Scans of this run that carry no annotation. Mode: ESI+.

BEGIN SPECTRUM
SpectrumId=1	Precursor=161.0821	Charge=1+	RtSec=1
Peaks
  161.0822   100
  134.0716   11
  121.0638   21
  120.0558   65
  119.0606   9
  111.0550   4
  107.0607   7
  96.0448   19
  95.0606   9
  93.0452   62
  92.0498   5
  68.0501   40
  54.0345   6
  51.9242   5
END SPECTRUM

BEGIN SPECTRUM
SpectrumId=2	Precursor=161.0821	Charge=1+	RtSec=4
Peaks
  161.0821   100
  134.0707   13
  121.0638   25
  120.0559   88
  119.0606   25
  96.0446   13
  95.0609   30
  93.0452   67
  92.0500   12
  79.0296   8
  71.9675   6
  68.0500   38
  67.0298   7
  54.0346   11
END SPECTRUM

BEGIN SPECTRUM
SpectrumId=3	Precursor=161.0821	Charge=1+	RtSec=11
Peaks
  161.0822   100
  134.0713   21
  121.0636   21
  120.0557   86
  119.0606   25
  111.0555   9
  96.0449   27
  95.0607   23
  93.0451   68
  79.0295   16
  69.0452   6
  68.0500   29
  67.0297   6
  54.0344   8
END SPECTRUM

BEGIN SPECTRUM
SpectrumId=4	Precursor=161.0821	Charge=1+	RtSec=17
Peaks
  161.0822   100
  134.0714   20
  121.0638   33
  120.0558   92
  119.0608   28
  111.0560   6
  96.0446   25
  95.0609   25
  93.0451   79
  92.0498   12
  79.0296   16
  69.0453   6
  68.0501   36
  54.0345   7
END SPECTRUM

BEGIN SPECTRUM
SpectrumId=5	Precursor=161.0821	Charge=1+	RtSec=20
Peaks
  161.0820   100
  134.0711   20
  121.0639   29
  120.0558   92
  119.0604   18
  111.0557   8
  96.0446   24
  95.0606   13
  93.0451   71
  92.0502   6
  68.0501   41
  67.0297   7
  66.0345   6
  54.0344   14
END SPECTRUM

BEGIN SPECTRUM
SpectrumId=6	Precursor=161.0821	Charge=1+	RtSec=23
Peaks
  161.0823   100
  134.0713   22
  121.0634   23
  120.0556   74
  119.0605   16
  96.0447   10
  95.0608   18
  93.0452   59
  92.0499   7
  79.0295   8
  68.0501   37
  64.9704   10
  64.9674   9
  54.0345   8
END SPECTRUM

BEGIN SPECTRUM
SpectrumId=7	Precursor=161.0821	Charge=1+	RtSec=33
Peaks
  161.0823   100
  134.0716   21
  121.0638   27
  120.0558   83
  119.0608   24
  111.0557   7
  96.0448   25
  95.0606   19
  93.0451   64
  92.0500   7
  79.0296   17
  69.0453   20
  68.0500   33
  54.0345   13
END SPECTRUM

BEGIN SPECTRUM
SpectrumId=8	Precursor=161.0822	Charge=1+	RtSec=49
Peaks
  161.0820   100
  134.0712   26
  121.0637   47
  120.0557   69
  119.0606   12
  105.0700   7
  96.0446   13
  95.0607   11
  93.0450   39
  92.0497   6
  79.0295   17
  68.0500   23
  67.0296   6
  54.0345   7
END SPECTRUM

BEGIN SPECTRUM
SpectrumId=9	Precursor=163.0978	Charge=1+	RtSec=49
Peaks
  163.0975   77
  146.0709   6
  140.0816   9
  136.0867   30
  123.0790   5
  122.0713   84
  121.0761   6
  121.0634   10
  113.9638   11
  95.0606   9
  82.0528   5
  81.0451   83
  80.0373   4
  54.0345   100
END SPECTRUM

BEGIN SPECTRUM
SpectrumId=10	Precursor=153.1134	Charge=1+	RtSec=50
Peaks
  153.1131   6
  148.9769   100
  130.9664   78
  113.9638   3
  112.9670   9
  112.9560   6
  112.0871   4
  111.9685   8
  110.0463   3
  90.9480   8
  72.9376   30
  71.9407   10
  71.9298   65
  70.9424   4
END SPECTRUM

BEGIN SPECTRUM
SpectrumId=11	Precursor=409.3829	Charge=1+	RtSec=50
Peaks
  271.2428   17
  163.1481   22
  161.1325   18
  149.1323   36
  137.1325   43
  135.1166   29
  123.1169   40
  121.1013   36
  111.1169   16
  109.1014   65
  107.0855   25
  95.0859   100
  81.0703   51
  69.0705   22
END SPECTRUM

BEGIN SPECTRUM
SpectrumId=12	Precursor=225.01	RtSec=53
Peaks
  183.0169   8
  166.0074   7
  165.0066   67
  155.0221   8
  150.9509   9
  146.9959   11
  137.0116   22
  118.9251   9
  90.9481   12
  72.9376   10
  71.9299   16
  62.0191   100
  61.0113   22
  55.9351   11
END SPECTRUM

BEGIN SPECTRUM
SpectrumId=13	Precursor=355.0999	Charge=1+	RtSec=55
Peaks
  355.1001   42
  324.0805   15
  193.0470   27
  192.0393   100
  188.1586   3
  185.0420   13
  177.0163   3
END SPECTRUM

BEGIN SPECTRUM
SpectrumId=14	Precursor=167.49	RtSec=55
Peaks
  157.0109   32
  152.9303   29
  150.9510   14
  134.9559   10
  134.9198   100
  116.9094   18
  114.9863   9
  90.9481   16
  79.0217   56
  78.0139   26
  72.9377   9
  71.9299   10
  62.9906   17
  61.0113   21
END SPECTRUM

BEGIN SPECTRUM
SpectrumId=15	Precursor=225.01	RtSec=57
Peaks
  183.0173   12
  166.0073   9
  165.0066   89
  155.0223   9
  150.9509   9
  146.9958   14
  137.0116   27
  118.9251   8
  90.9481   12
  72.9377   10
  71.9299   16
  62.0191   100
  61.0113   21
  55.9350   9
END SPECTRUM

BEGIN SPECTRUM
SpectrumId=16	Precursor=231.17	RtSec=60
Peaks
  214.1436   6
  213.1595   12
  131.1178   21
  115.0949   4
  114.0915   100
  101.0600   4
  96.0811   2
  85.9801   12
  83.0496   2
  73.0653   1
  72.0812   1
  69.0703   1
  61.0112   1
  55.0549   5
END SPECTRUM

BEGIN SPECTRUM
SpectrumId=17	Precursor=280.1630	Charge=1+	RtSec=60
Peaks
  280.1629   100
  224.9841   2
  149.0232   15
  113.0385   1
  101.0680   1
  73.0293   1
  61.0113   2
END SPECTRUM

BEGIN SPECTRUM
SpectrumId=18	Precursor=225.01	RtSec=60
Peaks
  207.0284   8
  183.0172   12
  165.0067   89
  155.0221   11
  150.9510   8
  146.9959   13
  137.0118   26
  118.9250   10
  90.9481   12
  72.9376   7
  71.9299   14
  62.0191   100
  61.0114   16
  55.9351   11
END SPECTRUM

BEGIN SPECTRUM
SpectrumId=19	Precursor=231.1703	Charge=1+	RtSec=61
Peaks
  215.1470   1
  214.1633   3
  214.1436   5
  213.1597   10
  132.1215   2
  131.1179   19
  115.0949   11
  114.0915   100
  101.0600   4
  97.0650   1
  96.0811   2
  83.0496   2
  69.0705   1
  55.0549   5
END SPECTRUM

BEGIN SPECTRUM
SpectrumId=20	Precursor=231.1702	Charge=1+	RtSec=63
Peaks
  214.1432   6
  213.1596   16
  131.1178   19
  115.0947   4
  114.0915   100
  101.0599   5
  96.0811   3
  85.9800   3
  83.0496   3
  64.9837   5
  61.0112   2
  55.0548   5
END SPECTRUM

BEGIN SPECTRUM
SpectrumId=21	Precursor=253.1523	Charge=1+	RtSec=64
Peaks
  253.1522   100
  235.1410   8
  209.9147   2
  193.9655   2
  192.9620   25
  141.1810   2
  103.9446   2
  62.0191   3
  61.0112   15
END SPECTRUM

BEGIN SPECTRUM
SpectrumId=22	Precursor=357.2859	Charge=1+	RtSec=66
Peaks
  357.2858   48
  341.2624   3
  340.2589   32
  339.2751   13
  322.2485   11
  244.2018   57
  228.1786   6
  227.1752   100
  226.1912   9
  209.1648   24
  131.1179   32
  114.0915   94
  113.1075   5
  96.0811   17
END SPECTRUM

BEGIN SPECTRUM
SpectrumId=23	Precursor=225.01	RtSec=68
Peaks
  183.0174   12
  166.0077   10
  165.0067   100
  155.0225   13
  150.9512   7
  146.9960   15
  137.0117   30
  90.9480   10
  81.0703   8
  72.9378   8
  71.9299   16
  62.0191   89
  61.0113   15
  55.9352   10
END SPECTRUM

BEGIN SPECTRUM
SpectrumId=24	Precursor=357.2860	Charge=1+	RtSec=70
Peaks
  357.2860   52
  340.2592   37
  339.2749   13
  322.2477   13
  244.2018   57
  228.1786   6
  227.1752   100
  226.1910   9
  209.1649   22
  131.1179   31
  114.0915   91
  113.1074   4
  96.0811   14
  69.0704   4
END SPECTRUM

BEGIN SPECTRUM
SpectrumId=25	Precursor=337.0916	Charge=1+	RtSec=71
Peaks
  277.0706   74
  262.0471   43
  260.0678   57
  245.0446   49
  235.0599   23
  219.0649   53
  218.0573   23
  217.0492   28
  215.0697   30
  204.0417   52
  191.0702   100
  189.0546   25
  187.0388   80
  131.0492   47
END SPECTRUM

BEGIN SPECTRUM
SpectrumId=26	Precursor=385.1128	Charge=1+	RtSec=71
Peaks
  275.0913   83
  260.0674   99
  243.0650   46
  229.0865   41
  219.0644   46
  217.0493   92
  215.0700   52
  208.0713   56
  207.0653   100
  191.0702   69
  187.0386   38
  181.0495   55
  180.0780   49
  175.0387   38
END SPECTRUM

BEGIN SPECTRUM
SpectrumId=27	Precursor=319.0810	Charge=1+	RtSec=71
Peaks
  287.0547   100
  260.0673   63
  231.0650   35
  219.0651   79
  218.0580   33
  215.0687   32
  215.0341   39
  191.0701   83
  187.0754   31
  187.0388   78
  171.0439   30
  169.0648   43
  159.0440   63
  131.0493   68
END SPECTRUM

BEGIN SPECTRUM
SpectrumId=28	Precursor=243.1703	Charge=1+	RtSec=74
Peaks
  243.1697   1
  225.1600   1
  208.1332   3
  197.0598   2
  131.1179   12
  115.0950   4
  114.0915   100
  113.0599   21
  96.0811   2
  95.0495   1
  85.0652   31
  84.9603   1
  67.0549   3
END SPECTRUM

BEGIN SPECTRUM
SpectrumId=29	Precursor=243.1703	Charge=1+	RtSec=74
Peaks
  243.1702   1
  208.1329   3
  132.1218   2
  131.1179   14
  115.0949   14
  114.0915   100
  114.0637   4
  113.1077   1
  113.0600   28
  96.0811   2
  86.0686   5
  85.0652   44
  63.9814   2
END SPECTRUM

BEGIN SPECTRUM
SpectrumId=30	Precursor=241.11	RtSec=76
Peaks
  223.0951   6
  195.1019   7
  192.0779   49
  182.0894   7
  181.0857   100
  180.9840   39
  180.0783   6
  177.0547   8
  164.0827   5
  162.9734   37
  154.0621   6
  114.0915   6
  102.9706   9
  84.9601   71
END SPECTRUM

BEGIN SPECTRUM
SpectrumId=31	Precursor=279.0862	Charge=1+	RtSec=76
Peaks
  219.0662   25
  215.0699   40
  201.0546   39
  197.0596   24
  189.0543   16
  185.0600   22
  173.0596   74
  171.0805   19
  161.0594   28
  149.0231   54
  147.0440   100
  145.0645   57
  123.0440   23
  61.0112   21
END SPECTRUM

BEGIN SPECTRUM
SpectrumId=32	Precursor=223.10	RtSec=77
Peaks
  223.0962   28
  208.0728   8
  193.0812   9
  192.0780   100
  178.9459   6
  177.0542   13
  155.9739   6
  118.9251   8
  90.9479   10
  72.9375   7
  71.9298   14
  62.0191   98
  61.0113   10
  55.9351   10
END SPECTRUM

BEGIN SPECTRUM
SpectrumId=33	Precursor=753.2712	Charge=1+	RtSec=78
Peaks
  316.0535   7
  315.0497   100
  131.1179   40
  114.0914   24
END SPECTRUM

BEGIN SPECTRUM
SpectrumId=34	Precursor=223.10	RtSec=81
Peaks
  223.0962   30
  208.0728   7
  195.1019   4
  193.0814   8
  193.0499   3
  192.0779   100
  191.0700   5
  190.0623   5
  180.0781   4
  177.0545   13
  90.9479   3
  71.9298   3
  62.0191   27
  61.0113   3
END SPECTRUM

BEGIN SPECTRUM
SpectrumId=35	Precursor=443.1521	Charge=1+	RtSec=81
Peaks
  443.1512   100
  369.2520   3
  347.3377   3
  281.0985   3
  217.1565   3
  205.0472   3
  90.9511   2
  66.0774   2
  51.0231   2
END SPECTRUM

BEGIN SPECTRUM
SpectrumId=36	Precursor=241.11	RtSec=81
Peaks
  223.0964   8
  195.1017   8
  192.0780   60
  182.0895   6
  181.0857   100
  180.9841   36
  180.0778   7
  177.0546   8
  164.0829   7
  162.9734   38
  154.0625   6
  114.0914   15
  102.9706   7
  84.9601   63
END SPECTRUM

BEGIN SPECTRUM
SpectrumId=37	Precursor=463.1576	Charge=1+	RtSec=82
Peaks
  463.1577   11
  267.0829   1
  266.0761   17
  206.0503   6
  205.0470   100
END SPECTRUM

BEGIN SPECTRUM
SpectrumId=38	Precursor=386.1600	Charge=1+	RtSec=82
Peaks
  330.1053   2
  329.1016   5
  234.1126   2
  207.0649   2
  178.0578   11
  177.0545   56
  165.0546   6
  147.0439   4
  124.0478   1
  123.0441   7
  71.0690   7
  70.0657   100
END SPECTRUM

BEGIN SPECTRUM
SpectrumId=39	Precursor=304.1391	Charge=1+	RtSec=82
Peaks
  250.1073   10
  208.0973   16
  184.0967   100
  142.0862   88
  127.0390   17
  114.0914   19
  109.0286   12
  103.0394   8
  97.0288   49
  85.0289   79
  81.0339   8
  71.0860   13
  69.0704   20
  69.0340   11
END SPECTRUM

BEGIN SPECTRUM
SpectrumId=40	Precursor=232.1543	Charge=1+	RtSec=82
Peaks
  215.1467   2
  214.1436   27
  132.1019   17
  115.0948   4
  115.0754   4
  114.0915   100
  101.0601   5
  97.0650   2
  96.0812   5
  83.0495   3
  73.0653   1
  69.0705   4
  55.0549   5
END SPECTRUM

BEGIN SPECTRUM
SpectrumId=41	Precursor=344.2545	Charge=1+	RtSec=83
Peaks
  327.2264   12
  326.2435   15
  244.2018   13
  228.1789   2
  228.1591   13
  227.1752   34
  214.1435   3
  195.1485   2
  131.1179   19
  115.0948   2
  114.0915   100
  96.0812   6
  89.0600   2
  69.0702   2
END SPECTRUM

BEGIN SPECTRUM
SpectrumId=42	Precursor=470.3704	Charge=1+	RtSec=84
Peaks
  470.3701   50
  453.3437   26
  452.3597   23
  357.2859   52
  340.2591   48
  339.2754   14
  322.2486   36
  244.2019   48
  227.1753   89
  226.1914   21
  209.1648   47
  131.1180   21
  114.0916   100
  96.0811   20
END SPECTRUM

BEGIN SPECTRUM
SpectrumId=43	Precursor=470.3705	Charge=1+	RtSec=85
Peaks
  470.3706   26
  453.3466   18
  358.2891   14
  357.2860   32
  340.2578   30
  322.2488   27
  244.2020   38
  228.1790   16
  227.1753   72
  226.1914   17
  209.1648   40
  131.1180   20
  114.0916   100
  96.0812   22
END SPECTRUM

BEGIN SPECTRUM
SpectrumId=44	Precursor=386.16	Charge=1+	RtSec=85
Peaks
  386.1588   1
  330.1058   3
  329.1016   5
  234.1117   2
  207.0657   1
  178.0580   10
  177.0546   55
  165.0547   6
  147.0440   4
  124.0475   1
  123.0442   7
  71.0691   7
  70.0657   100
END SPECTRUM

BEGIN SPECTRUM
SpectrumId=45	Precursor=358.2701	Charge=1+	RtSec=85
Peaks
  358.2699   24
  341.2426   22
  340.2592   14
  322.2487   6
  245.1859   40
  229.1626   4
  228.1593   80
  227.1752   41
  209.1647   15
  132.1019   15
  114.0915   100
  113.1077   4
  96.0811   13
  63.8903   4
END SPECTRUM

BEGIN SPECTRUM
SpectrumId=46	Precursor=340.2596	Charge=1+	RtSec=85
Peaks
  340.2591   62
  322.2488   29
  228.1595   9
  227.1753   51
  226.1915   12
  210.1684   6
  209.1648   100
  115.0950   3
  115.0757   4
  114.0916   88
  113.1076   34
  97.0652   3
  96.0812   74
  69.0705   12
END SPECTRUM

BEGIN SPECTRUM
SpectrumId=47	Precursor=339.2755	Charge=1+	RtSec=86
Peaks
  339.2755   100
  322.2484   3
  227.1752   14
  226.1914   4
  209.1648   11
  131.1180   2
  115.0948   1
  114.0915   33
  113.1076   5
  97.0650   1
  96.0812   14
  69.0704   2
  63.9257   1
  63.9219   2
END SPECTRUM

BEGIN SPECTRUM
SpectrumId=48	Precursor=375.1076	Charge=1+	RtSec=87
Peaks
  355.2986   2
  314.8529   3
  223.0602   9
  207.0651   38
  205.0496   57
  182.8851   2
  177.0541   22
  165.0546   6
  163.0392   5
  147.0439   13
  124.0480   2
  123.0441   100
END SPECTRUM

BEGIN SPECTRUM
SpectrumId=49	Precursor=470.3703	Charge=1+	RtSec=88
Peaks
  470.3698   48
  453.3427   23
  452.3597   19
  357.2857   48
  340.2592   41
  322.2486   34
  244.2017   43
  227.1752   82
  226.1911   20
  209.1648   44
  131.1178   17
  114.0915   100
  96.0811   25
  63.8917   15
END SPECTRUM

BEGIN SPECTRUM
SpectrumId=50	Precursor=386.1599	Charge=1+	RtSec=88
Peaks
  329.1017   10
  207.0653   2
  178.0583   2
  177.0545   49
  165.0545   9
  147.0438   5
  123.0441   12
  71.0690   2
  70.0657   100
END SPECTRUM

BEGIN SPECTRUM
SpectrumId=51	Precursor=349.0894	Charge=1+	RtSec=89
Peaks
  285.1083   8
  187.0363   100
  185.0416   59
  99.1215   7
END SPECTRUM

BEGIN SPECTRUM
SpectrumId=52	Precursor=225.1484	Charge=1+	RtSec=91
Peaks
  165.0067   29
  151.0753   31
  149.0959   34
  141.0909   69
  127.0754   14
  123.0805   100
  111.0443   58
  109.0650   19
  99.0808   23
  97.0651   14
  95.0859   33
  83.0496   38
  81.0704   23
  71.0497   13
END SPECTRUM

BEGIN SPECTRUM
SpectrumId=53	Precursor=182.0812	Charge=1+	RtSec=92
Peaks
  182.0810   81
  164.0705   100
  155.9743   21
  154.0862   30
  136.0757   86
  126.0915   21
  126.0551   26
  125.0597   36
  123.0442   30
  113.9639   19
  108.0810   38
  95.0494   31
  84.9601   13
  81.0705   22
END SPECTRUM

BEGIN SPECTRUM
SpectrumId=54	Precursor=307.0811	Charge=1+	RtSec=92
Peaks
  243.0645   28
  229.0504   20
  215.0700   28
  213.0546   17
  201.0547   71
  199.0748   23
  197.0597   17
  191.0335   31
  189.0546   81
  177.0543   16
  173.0596   23
  161.0596   100
  147.0438   57
  133.0642   20
END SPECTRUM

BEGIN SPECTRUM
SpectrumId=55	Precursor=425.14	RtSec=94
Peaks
  394.2243   10
  332.7593   11
  227.1059   13
  174.9686   100
  140.9311   10
  91.0547   20
  72.9834   9
END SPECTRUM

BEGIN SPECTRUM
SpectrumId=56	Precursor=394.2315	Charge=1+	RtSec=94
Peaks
  394.2313   100
  377.2050   1
  267.1872   1
  266.1836   26
END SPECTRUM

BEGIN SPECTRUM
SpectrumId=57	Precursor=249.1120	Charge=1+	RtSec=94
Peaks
  249.1119   100
  231.1013   20
  216.0777   13
  204.0779   37
  199.0751   13
  189.0909   29
  187.0751   57
  171.0801   20
  161.0960   26
  159.0803   82
  157.0647   22
  143.0853   10
  131.0855   37
  129.0699   23
END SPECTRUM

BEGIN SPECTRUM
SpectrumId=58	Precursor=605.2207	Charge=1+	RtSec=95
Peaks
  605.2208   100
  582.0428   3
  559.1761   4
  444.1715   5
  443.1671   81
  442.1573   11
  428.1416   6
  427.1351   27
  411.1400   9
  397.1238   4
  275.0899   3
  257.0766   3
  185.0424   5
  93.8672   3
END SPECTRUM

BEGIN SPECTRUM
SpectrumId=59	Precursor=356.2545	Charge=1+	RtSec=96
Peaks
  244.2017   4
  228.1593   2
  227.1752   12
  226.1914   2
  208.1331   18
  207.1488   2
  190.1223   4
  131.1178   11
  115.0950   2
  114.0915   100
  113.1075   3
  113.0599   8
  96.0811   7
  85.0652   9
END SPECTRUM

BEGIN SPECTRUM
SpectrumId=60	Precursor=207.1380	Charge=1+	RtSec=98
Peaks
  207.1378   30
  189.1274   27
  165.1273   15
  161.1324   26
  149.0960   66
  147.1167   16
  123.0805   74
  121.1014   19
  119.0857   25
  107.0858   21
  105.0701   10
  95.0859   100
  85.0652   11
  67.0548   12
END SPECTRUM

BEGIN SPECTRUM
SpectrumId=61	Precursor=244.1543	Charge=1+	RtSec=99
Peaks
  227.1746   1
  132.1019   15
  115.0948   4
  114.0915   100
  114.0640   2
  113.0599   44
  96.0809   1
  86.0685   2
  85.0652   71
END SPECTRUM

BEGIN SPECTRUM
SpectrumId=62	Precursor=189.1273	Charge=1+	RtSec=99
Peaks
  189.1273   100
  174.1037   24
  171.1167   22
  161.1324   25
  161.0960   9
  156.0934   9
  147.1167   21
  147.0803   15
  145.1009   5
  133.1012   10
  131.0855   6
  119.0857   26
  105.0700   11
  69.0341   7
END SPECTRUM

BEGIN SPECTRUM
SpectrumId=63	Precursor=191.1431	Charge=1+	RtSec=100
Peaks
  191.1430   100
  173.1325   28
  163.1481   12
  149.1324   13
  149.0961   76
  147.1168   15
  135.0805   15
  133.1012   12
  131.0855   10
  121.1014   29
  121.0650   14
  107.0858   37
  95.0859   15
  69.0705   11
END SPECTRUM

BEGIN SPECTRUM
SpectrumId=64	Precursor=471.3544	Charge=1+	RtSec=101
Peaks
  471.3540   51
  454.3311   14
  453.3439   39
  358.2701   58
  341.2427   46
  340.2592   30
  322.2487   32
  245.1858   52
  228.1593   83
  227.1753   61
  209.1649   44
  132.1019   13
  114.0916   100
  96.0812   26
END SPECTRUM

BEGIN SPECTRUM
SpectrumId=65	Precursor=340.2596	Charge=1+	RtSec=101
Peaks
  340.2596   64
  322.2488   31
  228.1595   12
  227.1753   49
  226.1911   11
  210.1683   5
  209.1649   100
  115.0756   4
  114.0916   86
  113.1076   32
  97.0652   5
  96.0812   75
  79.0546   3
  69.0704   14
END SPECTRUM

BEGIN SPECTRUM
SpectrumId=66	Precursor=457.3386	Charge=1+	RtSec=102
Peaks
  440.3113   10
  439.3280   17
  357.2859   9
  341.2449   5
  340.2589   15
  327.2283   10
  244.2017   19
  228.1592   19
  227.1754   43
  226.1907   6
  209.1653   8
  131.1180   13
  114.0915   100
  96.0810   12
END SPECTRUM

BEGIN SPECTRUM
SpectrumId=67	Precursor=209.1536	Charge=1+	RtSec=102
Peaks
  209.1535   54
  191.1432   34
  173.1323   19
  163.1481   28
  153.0910   26
  151.1116   46
  149.1323   26
  149.0961   87
  125.0962   100
  121.1013   35
  107.0858   43
  97.1016   23
  95.0857   19
  83.0496   26
END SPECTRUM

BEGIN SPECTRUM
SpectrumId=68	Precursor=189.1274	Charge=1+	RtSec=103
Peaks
  189.1273   100
  174.1035   11
  172.1203   7
  171.1167   78
  161.1325   9
  159.1168   15
  156.0934   28
  147.1166   22
  147.0805   12
  145.1013   23
  144.9470   9
  133.1010   8
  119.0855   13
  105.0702   8
END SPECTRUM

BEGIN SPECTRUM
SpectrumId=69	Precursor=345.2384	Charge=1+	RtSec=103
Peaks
  327.2276   22
  245.1858   14
  229.1634   3
  228.1592   56
  227.1753   9
  214.1438   2
  195.1497   3
  137.0597   10
  132.1019   16
  115.0948   3
  115.0756   3
  114.0915   100
  96.0811   6
  55.0549   3
END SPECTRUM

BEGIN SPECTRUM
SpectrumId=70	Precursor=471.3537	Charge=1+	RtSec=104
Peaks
  471.3536   38
  453.3435   23
  358.2699   41
  341.2427   41
  340.2594   24
  322.2480   23
  245.1860   40
  228.1590   68
  227.1754   49
  209.1645   31
  114.0915   100
  96.0811   28
  65.0164   17
  65.0127   10
END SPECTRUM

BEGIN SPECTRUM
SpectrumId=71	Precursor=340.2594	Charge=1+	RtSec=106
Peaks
  340.2590   100
  322.2483   1
  293.2323   1
  229.1608   1
  228.1590   13
  227.1755   6
  224.8953   1
  217.0501   1
  209.1646   4
  138.1260   1
  114.0914   27
  113.1070   2
  96.0811   12
  69.0703   1
END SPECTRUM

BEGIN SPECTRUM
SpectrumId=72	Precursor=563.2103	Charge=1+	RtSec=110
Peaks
  563.2100   100
  403.9861   3
  401.1551   4
  367.1341   6
  366.1279   21
  365.1208   12
  205.0834   3
  204.0761   11
  201.0372   4
  185.0421   6
  159.0409   6
  113.0212   5
  63.9192   38
  63.9154   13
END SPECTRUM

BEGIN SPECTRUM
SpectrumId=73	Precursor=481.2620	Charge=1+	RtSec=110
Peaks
  481.2616   100
  306.0656   1
  201.0717   1
  141.8773   1
  137.0598   2
  92.0780   1
  64.0763   11
  64.0726   5
END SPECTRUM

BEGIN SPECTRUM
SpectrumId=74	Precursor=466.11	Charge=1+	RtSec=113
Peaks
  305.0565   3
  304.0542   32
  303.0508   100
  127.0395   2
  109.0292   1
  97.0291   4
  85.0292   13
  81.0343   2
  69.0343   3
  61.0293   2
END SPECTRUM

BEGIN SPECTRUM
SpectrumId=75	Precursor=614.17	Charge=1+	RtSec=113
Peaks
  306.0588   19
  305.0563   100
  304.0542   94
  303.0509   96
  129.0549   5
  127.0395   2
  97.0290   3
  87.0334   3
  86.0325   9
  85.0292   37
  72.0533   6
  71.0500   32
  63.9796   4
  57.0344   4
END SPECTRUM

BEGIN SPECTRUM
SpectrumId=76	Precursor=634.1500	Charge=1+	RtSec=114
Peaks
  634.1497   12
  488.0874   4
  487.0859   10
  361.0422   3
  332.1044   21
  331.1010   100
  326.0357   5
  325.0316   36
  324.0250   46
  243.0844   5
  185.0426   10
  169.0481   4
  85.0292   6
  71.0499   4
END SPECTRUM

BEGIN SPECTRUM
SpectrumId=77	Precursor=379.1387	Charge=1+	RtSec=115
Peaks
  379.1382   50
  315.1234   25
  269.1168   35
  215.1071   27
  213.0907   29
  203.0704   70
  197.0957   26
  175.0751   34
  173.0962   29
  139.0390   100
  137.0597   29
  95.0495   74
  83.0495   24
  83.0132   34
END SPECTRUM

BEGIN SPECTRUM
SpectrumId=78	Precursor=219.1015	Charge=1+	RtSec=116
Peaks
  219.1015   38
  201.0909   38
  190.0947   8
  189.0910   100
  186.0673   13
  175.0750   11
  174.0676   47
  169.0645   12
  159.0805   26
  158.0727   6
  157.0648   17
  141.0697   15
  131.0857   29
  129.0699   12
END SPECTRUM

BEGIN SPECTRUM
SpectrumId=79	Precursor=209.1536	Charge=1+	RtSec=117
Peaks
  209.1534   46
  191.1429   37
  173.1322   18
  163.1480   25
  153.0910   25
  151.1116   48
  149.1324   25
  149.0960   44
  125.0961   100
  121.1013   30
  109.1014   20
  107.0858   45
  97.1015   21
  83.0495   19
END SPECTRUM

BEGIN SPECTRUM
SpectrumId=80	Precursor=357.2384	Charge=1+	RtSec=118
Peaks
  245.1861   8
  228.1591   23
  227.1752   7
  208.1330   21
  207.1493   3
  190.1222   6
  132.1019   10
  115.0947   3
  114.0915   100
  113.0599   15
  96.0811   10
  85.0652   22
  69.0705   3
  63.9145   3
END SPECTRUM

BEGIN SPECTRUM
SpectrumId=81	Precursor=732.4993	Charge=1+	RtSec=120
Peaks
  732.4984   100
  268.9615   1
  264.2211   1
  134.0427   1
END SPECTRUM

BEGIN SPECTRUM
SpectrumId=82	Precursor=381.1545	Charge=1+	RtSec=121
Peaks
  273.1115   14
  213.0909   18
  193.0858   28
  185.0962   16
  177.0907   20
  175.0756   18
  163.0751   27
  161.0962   17
  149.0959   26
  149.0603   20
  147.0801   34
  109.0651   100
  97.0650   26
  95.0496   18
END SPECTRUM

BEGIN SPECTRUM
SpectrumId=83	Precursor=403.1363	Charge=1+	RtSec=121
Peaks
  403.1361   100
  359.1468   9
  355.7025   3
  334.9325   2
  214.0854   6
END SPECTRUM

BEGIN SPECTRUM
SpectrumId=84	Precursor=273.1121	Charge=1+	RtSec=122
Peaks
  273.1120   35
  227.1066   20
  213.0909   12
  209.0958   15
  199.1116   23
  185.0959   17
  181.1010   11
  157.1010   9
  149.0597   100
  143.0854   9
  137.0597   7
  121.0649   30
  97.0652   13
  95.0495   12
END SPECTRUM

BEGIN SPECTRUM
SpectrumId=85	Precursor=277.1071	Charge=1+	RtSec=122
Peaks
  213.0909   49
  193.0860   51
  185.0961   89
  175.1120   38
  157.1012   65
  153.0546   45
  147.0804   100
  135.0442   36
  125.0599   43
  121.0649   49
  107.0494   49
  97.0653   66
  95.0494   29
  79.0547   40
END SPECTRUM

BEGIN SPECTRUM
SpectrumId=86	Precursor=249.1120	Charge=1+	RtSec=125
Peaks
  249.1119   100
  231.1014   24
  216.0779   11
  204.0780   35
  199.0750   10
  189.0909   29
  187.0752   54
  171.0801   17
  170.0724   9
  161.0961   23
  159.0804   75
  157.0647   16
  131.0855   34
  129.0699   21
END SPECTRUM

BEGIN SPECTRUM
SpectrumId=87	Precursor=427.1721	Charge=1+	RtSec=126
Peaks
  358.9853   51
  284.1875   41
  265.1414   47
  257.1179   65
  191.0166   41
  114.0918   100
END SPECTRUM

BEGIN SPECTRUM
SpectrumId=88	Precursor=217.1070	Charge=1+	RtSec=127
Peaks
  217.1069   20
  173.0808   40
  156.0738   6
  155.0702   100
  129.0547   7
  127.0754   8
  111.0443   71
  101.0600   14
  89.0601   9
  89.0237   5
  87.0444   6
  85.0652   4
  83.0496   19
  55.0549   10
END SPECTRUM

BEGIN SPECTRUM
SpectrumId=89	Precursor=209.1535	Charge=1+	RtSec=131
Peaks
  209.1533   27
  203.9383   16
  191.1426   10
  165.1272   100
  151.1116   20
  149.1322   12
  149.0959   16
  123.1167   9
  123.0805   10
  121.1012   19
  109.0650   10
  107.0857   16
  81.0339   10
  69.0341   9
END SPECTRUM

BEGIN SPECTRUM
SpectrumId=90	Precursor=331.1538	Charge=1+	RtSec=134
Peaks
  285.1123   25
  255.1010   29
  253.1222   32
  253.0859   30
  227.1066   58
  195.0806   26
  189.0907   34
  163.0752   27
  161.0596   21
  157.0647   21
  151.0753   96
  149.0598   17
  137.0596   100
  119.0492   18
END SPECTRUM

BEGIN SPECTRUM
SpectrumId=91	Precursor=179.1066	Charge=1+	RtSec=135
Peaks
  179.1067   100
  161.0961   26
  151.1115   3
  137.0961   3
  135.1168   3
  134.9562   6
  133.1013   57
  121.0650   6
  119.0857   5
  107.0859   34
  105.0703   10
  95.0495   3
  93.0703   12
  91.0546   4
END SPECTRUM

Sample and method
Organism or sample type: Euphorbiaceae
MS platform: Q-Exactive Plus
Preparation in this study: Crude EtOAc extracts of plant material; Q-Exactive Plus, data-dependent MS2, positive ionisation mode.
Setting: New Caledonia
Material: plant crude extract
Extract: ethyl acetate
Method: Q-Exactive Plus, ddMS2, positive mode
Project: New Caledonian Euphorbiaceae part1
